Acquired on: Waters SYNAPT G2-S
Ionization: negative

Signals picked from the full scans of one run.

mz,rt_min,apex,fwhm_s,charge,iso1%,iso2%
194.082,11.42,1.3e2,41,-,-,-
848.717,11.50,5.1e2,35,-,-,-
486.864,11.50,2.6e2,25,-,-,-
782.732,11.50,2.0e2,28,-,-,-
485.870,11.50,1.9e2,36,-,-,-
814.675,11.50,1.5e2,25,-,-,-
135.971,11.50,1.5e2,44,-,-,-
266.935,11.55,2.6e2,68,-,-,-
532.786,11.55,2.3e2,28,-,-,-
170.944,11.63,6.0e2,117,-,-,-
277.066,11.63,3.1e2,36,-,-,-
638.821,11.63,3.0e2,36,-,-,-
670.770,11.63,2.5e2,56,-,-,-
485.878,11.63,2.2e2,33,-,-,-
736.739,11.69,5.4e2,20,-,-,-
756.824,11.69,4.4e2,23,-,-,-
317.950,11.69,4.3e2,80,-,-,-
846.723,11.69,3.9e2,64,-,-,-
490.811,11.69,2.8e2,84,-,-,-
250.965,11.69,2.7e2,96,-,-,-
684.732,11.69,2.4e2,31,-,-,-
142.928,11.69,2.0e2,97,-,-,-
738.751,11.77,4.8e2,28,-,-,-
432.843,11.77,3.5e2,56,-,-,-
778.723,11.77,3.3e2,41,-,-,-
690.826,11.77,3.3e2,59,-,-,-
680.800,11.77,2.7e2,40,-,-,-
364.874,11.77,2.7e2,36,-,-,-
834.752,11.77,2.3e2,49,-,-,-
195.063,11.77,2.1e2,112,-,-,-
770.695,11.77,1.9e2,31,-,-,-
832.751,11.83,3.2e2,25,-,-,-
165.041,11.83,2.8e2,31,-,-,-
637.817,11.83,2.3e2,31,-,-,-
726.718,11.83,1.7e2,28,-,-,-
233.155,11.83,1.3e2,33,-,-,-
836.688,11.88,4.1e2,15,-,-,-
574.774,11.88,2.3e2,69,-,-,-
195.906,11.88,2.2e2,72,-,-,-
848.763,11.88,2.1e2,51,-,-,-
768.689,11.88,1.8e2,59,-,-,-
442.806,11.88,1.6e2,33,-,-,-
834.704,11.88,1.4e2,33,-,-,-
381.231,11.96,7.7e2,36,-,-,-
722.776,11.96,3.6e2,28,-,-,-
788.748,11.96,3.1e2,31,-,-,-
752.714,11.96,2.8e2,79,-,-,-
684.746,11.96,2.1e2,36,-,-,-
810.690,11.96,2.1e2,79,-,-,-
584.793,12.02,6.1e2,31,-,-,-
213.015,12.02,5.5e2,115,-,-,-
292.985,12.02,3.5e2,112,-,-,-
389.160,12.02,3.2e2,35,-,-,-
653.789,12.02,2.2e2,44,-,-,-
100.926,12.02,1.6e2,20,-,-,-
840.733,12.02,1.4e2,40,-,-,-
806.748,12.10,3.3e2,41,-,-,-
417.880,12.10,2.1e2,56,-,-,-
780.776,12.10,2.1e2,56,-,-,-
831.742,12.10,1.3e2,28,-,-,-
233.973,12.16,3.9e2,56,-,-,-
705.807,12.16,3.3e2,49,-,-,-
490.817,12.16,3.0e2,36,-,-,-
553.858,12.16,2.8e2,132,-,-,-
225.956,12.16,2.1e2,59,-,-,-
308.960,12.16,1.5e2,33,-,-,-
271.064,12.23,3.2e2,71,-,-,-
808.733,12.23,1.4e2,63,-,-,-
570.827,12.29,3.7e2,152,-,-,-
448.818,12.29,2.8e2,104,-,-,-
820.692,12.29,2.3e2,48,-,-,-
825.802,12.29,1.7e2,40,-,-,-
824.755,12.29,1.4e2,31,-,-,-
824.812,12.35,3.9e2,20,-,-,-
239.068,12.35,2.5e2,127,-,-,-
410.861,12.35,2.4e2,31,-,-,-
228.884,12.35,1.8e2,41,-,-,-
154.996,12.35,1.5e2,28,-,-,-
762.761,12.43,4.5e2,148,-,-,-
265.950,12.43,2.8e2,60,-,-,-
656.881,12.43,2.6e2,51,-,-,-
578.866,12.43,2.4e2,40,-,-,-
606.867,12.43,2.2e2,120,-,-,-
494.819,12.43,2.0e2,33,-,-,-
360.973,12.43,1.8e2,40,-,-,-
705.817,12.43,1.6e2,25,-,-,-
586.807,12.49,2.8e2,31,-,-,-
185.007,12.49,2.4e2,64,-,-,-
532.796,12.49,2.4e2,36,-,-,-
337.204,12.49,1.2e2,28,-,-,-
283.110,12.56,4.1e2,31,-,-,-
418.879,12.56,4.0e2,100,-,-,-
256.903,12.56,2.4e2,59,-,-,-
246.038,12.56,2.2e2,92,-,-,-
842.787,12.56,2.0e2,36,-,-,-
151.012,12.56,1.7e2,28,-,-,-
782.735,12.56,1.5e2,43,-,-,-
206.988,12.56,1.4e2,31,-,-,-
238.815,12.56,1.1e2,33,-,-,-
104.954,12.62,5.2e2,53,-,-,-
489.276,12.62,4.9e2,31,-,-,-
187.098,12.62,4.2e2,68,-,-,-
778.742,12.62,3.6e2,28,-,-,-
836.687,12.62,2.4e2,31,-,-,-
228.903,12.62,2.0e2,40,-,-,-
406.853,12.70,5.2e2,101,-,-,-
213.038,12.70,3.7e2,41,-,-,-
491.359,12.70,3.2e2,101,-,-,-
349.909,12.70,2.8e2,16,-,-,-
768.780,12.70,1.9e2,41,-,-,-
401.920,12.70,1.8e2,20,-,-,-
251.051,12.70,1.4e2,40,-,-,-
308.916,12.76,5.8e2,84,-,-,-
516.821,12.76,4.7e2,28,-,-,-
183.012,12.76,3.8e2,44,-,-,-
196.024,12.76,3.6e2,49,-,-,-
752.730,12.76,3.3e2,92,-,-,-
165.042,12.76,2.7e2,40,-,-,-
726.714,12.76,2.6e2,48,-,-,-
137.891,12.76,2.6e2,20,-,-,-
574.768,12.76,1.8e2,33,-,-,-
800.715,12.76,1.3e2,48,-,-,-
652.782,12.82,5.9e2,20,-,-,-
726.724,12.82,2.8e2,43,-,-,-
311.201,12.82,2.2e2,59,-,-,-
653.797,12.82,2.1e2,49,-,-,-
230.900,12.82,2.1e2,76,-,-,-
138.020,12.90,4.0e2,53,-,-,-
492.814,12.90,2.5e2,48,-,-,-
714.747,12.90,2.5e2,44,-,-,-
364.857,12.90,2.0e2,40,-,-,-
179.054,12.90,2.0e2,36,-,-,-
190.928,12.90,2.0e2,23,-,-,-
553.869,12.95,3.9e2,36,-,-,-
670.764,12.95,3.6e2,49,-,-,-
376.903,12.95,2.9e2,137,-,-,-
830.761,12.95,2.5e2,31,-,-,-
728.720,12.95,2.4e2,116,-,-,-
195.063,12.95,1.9e2,25,-,-,-
118.930,12.95,1.8e2,44,-,-,-
233.155,13.03,2.3e2,48,-,-,-
209.079,13.09,4.4e2,20,-,-,-
250.145,13.09,3.3e2,148,-,-,-
129.975,13.17,9.7e2,65,-,-,-
325.183,13.17,8.5e2,53,-,-,-
474.839,13.17,7.0e2,116,-,-,-
628.787,13.17,5.0e2,25,-,-,-
135.895,13.17,4.4e2,48,-,-,-
294.182,13.17,2.1e2,16,-,-,-
486.866,13.23,9.9e2,17,-,-,-
432.855,13.23,9.5e2,48,-,-,-
425.256,13.23,7.8e2,23,-,-,-
379.155,13.23,7.7e2,48,-,-,-
794.710,13.23,6.4e2,28,-,-,-
402.907,13.23,6.2e2,17,-,-,-
738.749,13.23,6.0e2,20,-,-,-
712.745,13.23,5.7e2,20,-,-,-
621.847,13.23,5.5e2,45,-,-,-
254.905,13.23,5.4e2,137,-,-,-
502.842,13.23,5.0e2,36,-,-,-
145.925,13.23,4.4e2,28,-,-,-
237.945,13.23,3.4e2,43,-,-,-
516.815,13.28,9.9e2,28,-,-,-
846.724,13.28,9.4e2,20,-,-,-
778.733,13.28,9.3e2,17,-,-,-
390.879,13.28,8.7e2,52,-,-,-
668.761,13.28,7.4e2,32,-,-,-
570.828,13.28,7.4e2,17,-,-,-
654.789,13.28,7.1e2,32,-,-,-
832.744,13.28,6.3e2,28,-,-,-
364.867,13.28,6.2e2,36,-,-,-
705.805,13.28,6.2e2,17,-,-,-
553.859,13.28,6.1e2,17,-,-,-
637.823,13.28,6.0e2,17,-,-,-
469.900,13.28,5.9e2,20,-,-,-
689.835,13.28,5.8e2,20,-,-,-
806.782,13.28,5.7e2,12,-,-,-
351.219,13.28,5.5e2,15,-,-,-
848.717,13.28,5.1e2,20,-,-,-
822.712,13.28,4.8e2,17,-,-,-
350.894,13.28,4.4e2,36,-,-,-
569.831,13.28,4.1e2,12,-,-,-
324.888,13.28,4.1e2,33,-,-,-
125.929,13.28,3.6e2,17,-,-,-
338.866,13.28,3.5e2,109,-,-,-
448.830,13.28,3.4e2,104,-,-,-
644.758,13.28,3.2e2,28,-,-,-
849.263,13.28,3.2e2,20,-,-,-
544.824,13.37,4.4e2,28,-,-,-
114.989,13.42,8.7e2,21,-,-,-
132.868,13.50,9.1e2,35,-,-,-
149.995,13.50,8.4e2,32,-,-,-
456.860,13.50,3.4e2,25,-,-,-
185.885,13.56,8.0e2,23,-,-,-
184.877,13.56,6.7e2,20,-,-,-
217.863,13.64,9.9e2,23,-,-,-
227.895,13.64,5.2e2,16,-,-,-
416.848,13.64,5.0e2,15,-,-,-
410.811,13.64,5.0e2,28,-,-,-
339.829,13.64,4.6e2,23,-,-,-
340.833,13.64,3.5e2,39,-,-,-
128.878,13.64,3.0e2,20,-,-,-
231.871,13.64,2.7e2,36,-,-,-
465.787,13.64,2.6e2,31,-,-,-
247.892,13.64,2.2e2,20,-,-,-
170.871,13.64,1.6e2,20,-,-,-
218.868,13.70,9.6e2,20,-,-,-
206.973,13.70,8.9e2,28,-,-,-
243.880,13.70,8.5e2,44,-,-,-
605.756,13.70,8.1e2,20,-,-,-
395.780,13.70,7.8e2,15,-,-,-
492.805,13.70,7.7e2,23,1,26,-
233.930,13.70,7.7e2,31,-,-,-
191.936,13.70,7.5e2,33,-,-,-
167.918,13.70,7.5e2,28,-,-,-
323.855,13.70,7.4e2,25,-,-,-
161.926,13.70,7.3e2,56,-,-,-
215.868,13.70,7.1e2,20,-,-,-
463.768,13.70,6.3e2,20,-,-,-
391.844,13.70,5.6e2,20,-,-,-
291.885,13.70,5.5e2,48,-,-,-
162.934,13.70,5.4e2,20,-,-,-
137.899,13.70,5.4e2,16,-,-,-
304.869,13.70,5.1e2,23,-,-,-
537.768,13.70,5.0e2,23,-,-,-
359.871,13.70,4.6e2,35,-,-,-
260.863,13.70,4.5e2,20,-,-,-
326.903,13.70,4.5e2,56,-,-,-
634.759,13.70,4.3e2,15,-,-,-
388.799,13.70,4.1e2,23,-,-,-
459.828,13.70,4.1e2,51,-,-,-
427.859,13.70,4.0e2,23,-,-,-
152.924,13.70,3.7e2,20,-,-,-
309.857,13.70,3.5e2,28,-,-,-
566.772,13.70,3.0e2,28,-,-,-
486.835,13.70,2.8e2,31,-,-,-
776.630,13.70,2.7e2,23,-,-,-
452.814,13.70,2.3e2,28,-,-,-
245.896,13.70,1.5e2,16,-,-,-
275.888,13.70,1.3e2,28,-,-,-
294.830,13.75,8.5e2,28,-,-,-
469.778,13.75,7.4e2,20,-,-,-
163.942,13.75,6.6e2,39,-,-,-
418.846,13.75,6.6e2,23,-,-,-
285.908,13.75,6.1e2,20,-,-,-
264.874,13.75,3.3e2,28,-,-,-
436.814,13.75,2.9e2,33,-,-,-
197.904,13.75,2.8e2,28,-,-,-
508.773,13.75,2.5e2,31,-,-,-
660.712,13.75,2.1e2,20,-,-,-
418.810,13.75,1.3e2,31,-,-,-
237.908,13.83,5.9e2,35,-,-,-
185.883,13.83,4.6e2,44,-,-,-
574.757,13.83,2.9e2,40,-,-,-
330.844,13.83,2.5e2,20,-,-,-
624.804,13.83,2.4e2,28,-,-,-
576.757,13.83,1.9e2,20,-,-,-
560.791,13.83,1.3e2,28,-,-,-
397.859,13.89,6.8e2,48,-,-,-
291.881,13.89,5.1e2,28,-,-,-
489.828,13.89,4.5e2,20,-,-,-
241.886,13.89,4.3e2,39,-,-,-
443.864,13.89,3.7e2,75,-,-,-
504.801,13.89,3.3e2,28,-,-,-
428.794,13.89,3.3e2,44,-,-,-
456.789,13.89,2.6e2,39,-,-,-
375.877,13.97,8.5e2,51,-,-,-
297.900,13.97,4.8e2,43,-,-,-
273.863,13.97,2.5e2,36,-,-,-
197.910,13.97,2.4e2,31,-,-,-
413.834,13.97,2.2e2,28,-,-,-
287.890,13.97,2.0e2,39,-,-,-
197.893,13.97,1.5e2,36,-,-,-
151.897,13.97,1.5e2,47,-,-,-
187.884,13.97,1.2e2,20,-,-,-
267.898,14.03,1.2e2,33,-,-,-
159.894,14.16,3.5e2,20,-,-,-
601.820,14.16,2.2e2,36,-,-,-
238.871,14.22,1.3e2,24,-,-,-
309.871,14.30,2.7e2,31,-,-,-
161.895,14.30,2.5e2,32,-,-,-
374.906,14.30,7.5e1,28,-,-,-
378.915,14.35,4.4e2,36,-,-,-
102.957,14.35,2.8e2,28,-,-,-
152.895,14.35,1.7e2,24,-,-,-
102.972,14.49,2.0e2,36,-,-,-
511.854,14.57,1.1e2,35,-,-,-
